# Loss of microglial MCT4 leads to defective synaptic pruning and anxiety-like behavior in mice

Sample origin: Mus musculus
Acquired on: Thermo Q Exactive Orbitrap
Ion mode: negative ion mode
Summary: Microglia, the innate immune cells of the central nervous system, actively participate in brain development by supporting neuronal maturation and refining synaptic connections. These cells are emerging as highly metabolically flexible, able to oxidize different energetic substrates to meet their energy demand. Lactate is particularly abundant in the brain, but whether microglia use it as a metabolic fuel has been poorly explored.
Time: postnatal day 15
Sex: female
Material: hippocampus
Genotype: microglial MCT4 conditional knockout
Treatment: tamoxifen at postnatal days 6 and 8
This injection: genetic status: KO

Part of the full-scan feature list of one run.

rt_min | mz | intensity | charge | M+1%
1.13 | 95.979 | 4.4e4 | - | -
1.13 | 156.000 | 1.3e4 | - | -
1.13 | 132.055 | 1.2e4 | - | -
1.13 | 126.029 | 9.5e3 | - | -
1.13 | 166.983 | 9.0e3 | - | -
1.13 | 81.044 | 8.4e3 | - | -
1.13 | 146.035 | 5.7e3 | - | -
1.13 | 216.991 | 5.3e3 | - | -
1.13 | 108.936 | 4.8e3 | - | -
1.13 | 204.983 | 4.8e3 | - | -
1.13 | 130.094 | 4.8e3 | - | -
1.13 | 190.930 | 4.7e3 | - | -
1.13 | 92.032 | 4.4e3 | - | -
1.13 | 238.869 | 4.2e3 | - | -
1.13 | 143.020 | 3.2e3 | - | -
1.14 | 136.890 | 3.9e4 | - | -
1.14 | 118.925 | 3.8e4 | - | -
1.14 | 134.035 | 2.1e4 | - | -
1.14 | 100.002 | 1.8e4 | - | -
1.14 | 180.921 | 1.1e4 | - | -
1.14 | 189.979 | 1.1e4 | - | -
1.14 | 94.028 | 9.4e3 | - | -
1.14 | 200.968 | 8.7e3 | - | -
1.14 | 88.986 | 8.3e3 | - | -
1.14 | 149.046 | 7.0e3 | - | -
1.14 | 116.053 | 6.8e3 | - | -
1.14 | 126.055 | 6.5e3 | - | -
1.14 | 178.984 | 6.4e3 | - | -
1.14 | 175.958 | 6.3e3 | - | -
1.14 | 168.988 | 5.8e3 | - | -
1.14 | 94.982 | 5.7e3 | - | -
1.14 | 121.051 | 5.7e3 | - | -
1.14 | 374.992 | 5.4e3 | - | -
1.14 | 99.027 | 5.3e3 | - | -
1.14 | 214.984 | 5.1e3 | - | -
1.14 | 117.029 | 5.0e3 | - | -
1.14 | 202.996 | 5.0e3 | - | -
1.14 | 140.034 | 4.8e3 | - | -
1.14 | 98.954 | 4.5e3 | - | -
1.14 | 299.098 | 4.5e3 | - | -
